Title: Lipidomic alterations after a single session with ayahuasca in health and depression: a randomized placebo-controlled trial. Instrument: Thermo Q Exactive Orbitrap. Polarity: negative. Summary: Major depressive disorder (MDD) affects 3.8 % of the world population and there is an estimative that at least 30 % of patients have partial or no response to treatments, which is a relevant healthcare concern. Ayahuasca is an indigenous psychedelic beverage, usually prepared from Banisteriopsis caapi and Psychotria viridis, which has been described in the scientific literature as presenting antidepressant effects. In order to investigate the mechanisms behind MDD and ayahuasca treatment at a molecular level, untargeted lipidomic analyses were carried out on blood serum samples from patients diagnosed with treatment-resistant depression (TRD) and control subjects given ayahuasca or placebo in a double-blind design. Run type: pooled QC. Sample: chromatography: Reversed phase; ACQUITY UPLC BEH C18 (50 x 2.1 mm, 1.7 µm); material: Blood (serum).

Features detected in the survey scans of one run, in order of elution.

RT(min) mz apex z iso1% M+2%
7.33 146.9599 1.4e5 - - -
7.33 146.9607 1.1e5 - - -
7.33 140.9735 9.9e4 - - -
7.33 364.9281 9.7e4 - - -
7.34 189.9796 7.0e4 - - -
7.34 169.1234 6.9e4 - - -
7.34 153.0921 6.8e4 - - -
7.35 213.1135 7.8e4 - - -
7.35 188.9718 7.0e4 - - -
7.35 137.0608 6.5e4 - - -
7.37 572.8050 7.3e4 - - -
7.37 406.9363 7.2e4 - - -
7.38 269.0132 7.8e4 - - -
7.38 229.0448 6.9e4 - - -
7.39 173.0454 6.5e4 - - -
7.39 543.2295 6.4e4 - - -
7.40 131.0614 7.3e4 - - -
7.40 182.9886 6.7e4 - - -
7.40 154.9440 6.5e4 - - -
7.40 301.0106 6.3e4 - - -
7.41 385.9705 1.2e5 - - -
7.41 216.9889 1.2e5 - - -
7.41 465.3351 1.1e5 - - -
7.41 159.1026 1.1e5 - - -
7.41 465.0393 6.4e4 - - -
7.43 224.0232 9.5e4 - - -
7.43 433.2082 9.5e4 - - -
7.43 129.0193 9.0e4 - - -
7.44 231.0871 7.6e4 - - -
7.44 117.0558 7.2e4 - - -
7.44 211.9313 7.1e4 - - -
7.44 301.1656 7.0e4 - - -
7.44 457.9981 6.3e4 - - -
7.45 141.0111 2.6e5 - - -
7.46 298.2470 8.0e4 - - -
7.46 153.0920 7.6e4 - - -
7.46 206.9805 6.9e4 - - -
7.46 201.0306 6.3e4 - - -
7.48 420.2969 1.6e5 - - -
7.48 282.9713 1.2e5 - - -
7.48 593.2765 1.2e5 - - -
7.48 141.0624 1.1e5 - - -
7.48 175.0975 8.7e4 - - -
7.48 298.1564 8.5e4 - - -
7.48 360.0169 8.4e4 - - -
7.48 225.1133 8.2e4 - - -
7.48 417.5492 7.5e4 - - -
7.48 136.8630 7.4e4 - - -
7.48 194.9281 7.1e4 - - -
7.48 817.5811 7.1e4 - - -
7.48 345.1554 6.8e4 - - -
7.48 139.0230 6.6e4 - - -
7.49 203.9827 9.8e4 - - -
7.49 331.1763 9.1e4 - - -
7.49 479.3232 7.6e4 - - -
7.49 508.8124 6.5e4 - - -
7.49 417.0963 6.4e4 - - -
7.50 280.2364 8.7e4 - - -
7.50 300.2626 7.9e4 - - -
7.50 319.0337 7.2e4 - - -
7.50 531.2835 6.9e4 - - -
7.50 165.0193 6.7e4 - - -
7.50 614.9839 6.6e4 - - -
7.51 539.3460 8.2e4 - - -
7.51 476.9849 8.1e4 - - -
7.51 227.0926 7.7e4 - - -
7.51 169.0170 7.5e4 - - -
7.53 543.2291 6.3e4 - - -
7.54 125.9001 9.5e4 - - -
7.54 408.8699 9.0e4 - - -
7.54 287.0446 7.3e4 - - -
7.54 532.9816 6.8e4 - - -
7.54 512.8382 6.3e4 - - -
7.56 140.9863 8.1e4 - - -
7.56 193.0870 7.6e4 - - -
7.56 445.2429 6.4e4 - - -
7.57 259.1552 8.8e4 - - -
7.57 251.1481 8.3e4 - - -
7.57 407.2822 7.6e4 - - -
7.57 490.8726 7.3e4 - - -
7.57 361.0122 7.1e4 - - -
7.57 389.1818 6.9e4 - - -
7.59 146.9720 1.3e5 - - -
7.59 116.0798 8.4e4 - - -
7.59 165.0408 8.0e4 - - -
7.60 217.0138 2.3e5 - - -
7.60 569.2221 6.7e4 - - -
7.61 122.0329 1.1e5 - - -
7.61 230.0281 8.1e4 - - -
7.61 147.0133 6.4e4 - - -
7.62 187.1340 8.5e4 - - -
7.62 371.1705 7.7e4 - - -
7.62 125.0431 7.6e4 - - -
7.62 303.1450 7.1e4 - - -
7.62 213.0157 6.7e4 - - -
7.64 403.1969 9.0e4 - - -
7.65 216.9170 1.1e5 - - -
7.65 255.1237 6.8e4 - - -
7.66 433.9552 9.0e4 - - -
7.66 225.1133 7.6e4 - - -
7.66 396.1461 7.0e4 - - -
7.66 213.0770 6.7e4 - - -
7.67 197.9631 1.9e5 - - -
7.67 194.9399 9.5e4 - - -
7.67 255.9605 8.4e4 - - -
7.67 216.9195 8.4e4 - - -
7.69 141.0626 9.7e4 - - -
7.70 410.1625 9.5e4 - - -
7.70 217.1080 8.9e4 - - -
7.70 172.1061 6.3e4 - - -
7.71 430.8353 1.1e5 - - -
7.71 131.0614 7.0e4 - - -
7.71 161.0456 6.6e4 - - -
7.71 230.0280 6.5e4 - - -
7.72 141.0112 2.4e5 - - -
7.72 140.9734 1.1e5 - - -
7.72 129.0194 1.0e5 - - -
7.74 146.9600 1.3e5 - - -
7.74 442.8665 1.2e5 - - -
7.74 424.8565 7.4e4 - - -
7.74 259.1552 7.3e4 - - -
7.75 572.8048 9.8e4 - - -
7.75 256.9581 7.3e4 - - -
7.75 183.0047 6.9e4 - - -
7.75 182.9887 6.3e4 - - -
7.76 213.0156 6.6e4 - - -
7.77 211.0977 6.6e4 - - -
7.77 171.0663 6.5e4 - - -
7.77 219.9992 6.2e4 - - -
7.78 343.1760 8.6e4 - - -
7.78 316.9249 8.2e4 - - -
7.78 418.9133 7.9e4 - - -
7.78 253.1444 6.7e4 - - -
7.80 300.0810 1.1e5 - - -
7.80 396.8763 7.3e4 - - -
7.80 218.9633 7.1e4 - - -
7.81 217.0139 1.9e5 - - -
7.81 332.8841 9.0e4 - - -
7.81 100.9336 7.1e4 - - -
7.81 393.1712 6.3e4 - - -
7.82 249.1497 9.0e4 - - -
7.82 229.1444 8.0e4 - - -
7.82 149.0094 7.5e4 - - -
7.83 319.0339 1.1e5 - - -
7.83 494.8278 9.4e4 - - -
7.83 459.2609 8.3e4 - - -
7.83 215.1653 7.8e4 - - -
7.83 389.1819 7.2e4 - - -
7.83 434.9317 6.8e4 - - -
7.85 470.2605 1.2e5 - - -
7.85 431.2282 9.5e4 - - -
7.85 407.1866 6.9e4 - - -
7.86 329.1605 1.1e5 - - -
7.86 246.9943 1.0e5 - - -
7.86 465.5737 9.3e4 - - -
7.86 372.8657 8.1e4 - - -
7.86 171.0663 7.8e4 - - -
7.86 408.8690 7.4e4 - - -
7.87 233.9786 9.1e4 - - -
7.87 337.2054 8.4e4 - - -
7.87 139.0765 7.5e4 - - -
7.87 382.0121 6.9e4 - - -
7.88 225.1496 8.3e4 - - -
7.88 396.9831 7.5e4 - - -
7.88 406.9365 6.5e4 - - -
7.90 512.8383 1.2e5 - - -
7.90 331.1763 1.0e5 - - -
7.91 689.5579 4.2e5 - - -
7.91 200.1737 1.4e5 - - -
7.91 594.2792 1.0e5 - - -
7.91 283.1916 9.7e4 - - -
7.91 341.1961 9.2e4 - - -
7.91 221.1822 8.1e4 - - -
7.91 347.8783 7.4e4 - - -
7.92 567.2245 2.6e5 1 46 -
7.92 479.2869 7.6e4 - - -
7.93 141.0246 1.3e5 - - -
7.94 580.3624 1.3e5 - - -
7.94 352.9488 1.1e5 - - -
7.94 209.0672 9.8e4 - - -
7.94 452.0731 9.7e4 - - -
7.94 125.9000 7.0e4 - - -
7.94 213.0769 6.8e4 - - -
7.96 300.2627 1.2e5 - - -
7.96 229.0447 9.3e4 - - -
7.96 396.1458 8.7e4 - - -
7.96 223.0279 7.2e4 - - -
7.96 149.0096 6.7e4 - - -
7.97 217.0136 1.7e5 - - -
7.97 255.1238 1.0e5 - - -
7.97 127.0763 9.3e4 - - -
7.98 435.8607 1.2e5 - - -
7.98 465.2538 1.2e5 - - -
7.98 466.2655 1.1e5 - - -
7.98 178.1238 8.4e4 - - -
7.98 215.1651 6.9e4 - - -
7.99 141.0225 2.5e5 - - -
7.99 474.8533 1.4e5 - - -
7.99 117.0558 1.2e5 - - -
7.99 418.9132 1.2e5 - - -
7.99 315.1813 1.1e5 - - -
7.99 299.1863 8.4e4 - - -
7.99 341.2698 7.2e4 - - -
8.01 224.0234 1.1e5 - - -
8.01 298.1565 1.1e5 - - -
8.01 331.1763 9.8e4 - - -
8.01 131.0614 8.9e4 - - -
8.02 465.5685 1.4e5 - - -
8.02 157.0059 1.2e5 - - -
8.02 327.2540 1.1e5 - - -
8.02 140.9129 1.0e5 - - -
8.02 333.1555 9.7e4 - - -
8.02 471.2616 8.0e4 - - -
8.02 434.9329 6.6e4 - - -
8.03 868.6073 1.2e5 - - -
8.03 182.9886 9.8e4 - - -
8.03 393.1710 7.9e4 - - -
8.03 223.0280 7.8e4 - - -
8.03 433.2448 6.4e4 - - -
8.04 248.0800 1.6e5 - - -
8.04 285.0264 1.1e5 - - -
8.04 622.2099 7.8e4 - - -
8.04 123.0565 7.0e4 - - -
8.04 393.2673 6.9e4 - - -
8.06 843.5929 3.4e5 - - -
8.06 495.3367 1.2e5 - - -
8.06 341.1960 8.1e4 - - -
8.07 429.2123 1.1e5 - - -
8.07 116.0799 1.0e5 - - -
8.07 359.2080 8.8e4 - - -
8.07 415.1976 8.1e4 - - -
8.08 141.0110 2.3e5 - - -
8.08 217.1080 1.1e5 - - -
8.09 259.1553 1.1e5 - - -
8.09 437.0255 9.7e4 - - -
8.09 817.5786 9.7e4 - - -
8.09 227.0925 9.2e4 - - -
8.10 549.2590 1.3e5 - - -
8.10 369.3012 1.2e5 - - -
8.10 227.1289 1.1e5 - - -
8.10 213.0154 1.0e5 - - -
8.10 345.2281 9.9e4 - - -
8.12 465.0320 1.5e5 - - -
8.12 215.1653 9.4e4 - - -
8.12 145.0870 9.2e4 - - -
8.13 597.2179 1.9e5 1 52 -
8.13 112.0016 1.7e5 - - -
8.13 141.0613 1.3e5 - - -
8.13 283.1915 1.2e5 - - -
8.13 259.1188 8.7e4 - - -
8.13 401.1816 7.8e4 - - -
8.14 659.5503 4.1e5 - - -
8.14 141.0112 3.1e5 - - -
8.14 569.2224 1.6e5 - - -
8.14 466.4340 1.4e5 - - -
8.14 397.3318 1.2e5 - - -
8.14 459.2613 1.1e5 - - -
8.14 187.1341 1.1e5 - - -
8.14 490.8727 9.9e4 - - -
8.14 413.2206 9.8e4 - - -
8.15 548.2577 3.0e5 - - -
8.15 685.6000 1.8e5 - - -
8.15 243.1601 1.6e5 - - -
8.15 624.2359 1.6e5 - - -
8.15 302.9990 1.3e5 - - -
8.15 168.0302 1.0e5 - - -
8.15 818.5903 1.0e5 - - -
8.15 129.0193 8.4e4 - - -
8.17 401.2186 1.9e5 - - -
8.17 331.1398 1.6e5 - - -
8.17 201.0769 1.3e5 - - -
8.17 375.1662 1.2e5 - - -
8.17 287.0447 1.0e5 - - -
8.17 116.9286 9.6e4 - - -
8.18 257.2397 1.3e5 - - -
8.18 173.0455 1.0e5 - - -
8.18 298.2471 9.6e4 - - -
8.18 343.1760 9.3e4 - - -
8.19 681.5785 1.3e5 - - -
8.19 568.2260 1.1e5 - - -
8.19 487.2096 1.1e5 - - -
8.19 341.1966 8.6e4 - - -
8.19 468.5524 8.4e4 - - -
8.19 305.1605 8.1e4 - - -
8.20 466.2826 2.6e5 - - -
8.20 465.5674 2.0e5 - - -
8.20 174.9924 1.7e5 - - -
8.20 186.1136 1.6e5 - - -
8.20 141.0533 1.5e5 - - -
8.20 479.2869 1.4e5 - - -
8.20 461.2401 1.3e5 - - -
8.20 223.0274 1.2e5 - - -
8.20 375.2027 1.1e5 - - -
8.20 256.9461 1.0e5 - - -
8.22 857.5190 2.2e5 - - -
8.22 245.9971 1.5e5 - - -
8.22 389.1819 1.5e5 - - -
8.22 178.0954 1.4e5 - - -
8.22 157.0505 1.4e5 - - -
8.22 100.9336 1.3e5 - - -
8.22 358.9457 1.1e5 - - -
8.22 747.5664 1.1e5 - - -
8.22 259.1553 9.8e4 - - -
8.22 224.0233 9.5e4 - - -
8.22 405.2131 9.3e4 - - -
8.22 255.9494 9.2e4 - - -
8.22 142.0121 9.0e4 - - -
8.23 301.0777 1.5e5 - - -
8.23 173.0819 1.4e5 - - -
8.23 313.2386 1.0e5 - - -
8.24 465.5821 2.6e5 - - -
8.24 449.0989 1.5e5 - - -
8.24 485.3072 1.3e5 - - -
8.24 517.2797 1.1e5 - - -
8.24 291.0079 1.1e5 - - -
8.24 127.0764 9.8e4 - - -
8.24 225.1496 9.5e4 - - -
8.24 317.1967 8.8e4 - - -
8.24 315.1811 8.2e4 - - -
8.25 438.2777 2.1e5 - - -
8.25 351.2207 2.0e5 - - -
8.25 357.1919 1.7e5 - - -
8.25 833.5198 1.5e5 - - -
8.25 276.9431 1.4e5 - - -
8.25 140.9724 1.4e5 - - -
8.25 345.2283 1.2e5 - - -
8.25 687.5408 1.2e5 - - -
8.25 419.2285 9.9e4 - - -
8.26 641.2613 1.7e5 - - -
8.26 200.9450 1.4e5 - - -
8.26 300.2627 1.1e5 - - -
8.28 373.1864 2.0e5 - - -
8.28 165.0406 8.3e4 - - -
8.29 141.0114 3.1e5 - - -
8.29 465.0327 2.6e5 - - -
8.29 329.1605 1.7e5 - - -
8.29 283.1916 1.5e5 - - -
8.29 229.1444 1.3e5 - - -
8.30 625.2370 1.5e5 - - -
8.30 495.4419 1.3e5 - - -
8.30 158.9889 1.2e5 - - -
8.30 421.2997 1.1e5 - - -
8.31 465.2536 2.1e5 - - -
8.31 466.4338 1.7e5 - - -
8.31 287.0447 1.1e5 - - -
8.31 301.1294 1.0e5 - - -
8.31 229.1079 1.0e5 - - -
8.31 299.1864 9.5e4 - - -
8.33 203.0295 1.3e5 - - -
8.33 225.1132 1.2e5 - - -
8.34 228.2050 2.7e5 - - -
8.34 125.0431 1.6e5 - - -
8.34 200.1737 1.6e5 - - -
8.34 565.2679 1.5e5 - - -
8.34 146.9690 1.5e5 - - -
8.34 375.1664 1.2e5 - - -
8.34 246.9942 1.1e5 - - -
8.34 213.0771 1.1e5 - - -
8.34 116.0799 8.1e4 - - -
8.35 407.2649 2.4e5 - - -
8.35 463.2932 1.8e5 - - -
8.35 168.0197 1.6e5 - - -
8.36 423.3841 3.2e5 - - -
8.36 445.2682 3.1e5 - - -
8.36 141.0225 3.0e5 - - -
8.36 816.5760 2.7e5 - - -
8.36 731.4774 2.4e5 - - -
8.36 640.2654 2.1e5 - - -
8.36 532.2867 2.0e5 - - -
8.36 633.4941 1.7e5 - - -
8.36 839.5725 1.5e5 - - -
8.36 285.2073 1.5e5 - - -
8.36 479.2871 1.4e5 - - -
8.36 396.9836 1.3e5 - - -
8.37 522.2386 3.0e5 - - -
8.37 253.2174 2.4e5 - - -
8.37 336.9644 2.4e5 - - -
8.37 267.2329 2.0e5 - - -
8.37 377.0036 1.8e5 - - -
8.37 319.0338 1.7e5 - - -
8.37 294.1793 1.1e5 - - -
8.37 333.1556 8.4e4 - - -
8.39 242.2208 3.3e5 - - -
8.39 228.0454 2.5e5 - - -
8.39 285.2708 2.2e5 - - -
8.39 248.0799 1.3e5 - - -
8.39 157.0058 1.3e5 - - -
8.39 249.1498 1.1e5 - - -
8.40 485.2135 1.4e5 - - -
8.40 241.1446 1.3e5 - - -
8.41 509.3519 2.0e5 - - -
8.41 259.1188 1.6e5 - - -
8.41 408.2866 1.6e5 - - -
8.41 127.0400 1.5e5 - - -
8.41 315.9277 1.1e5 - - -
8.42 460.3306 1.7e5 - - -
8.42 215.0100 1.7e5 - - -
8.42 227.1290 1.6e5 - - -
8.42 387.2033 1.5e5 - - -
8.42 239.1288 1.4e5 - - -
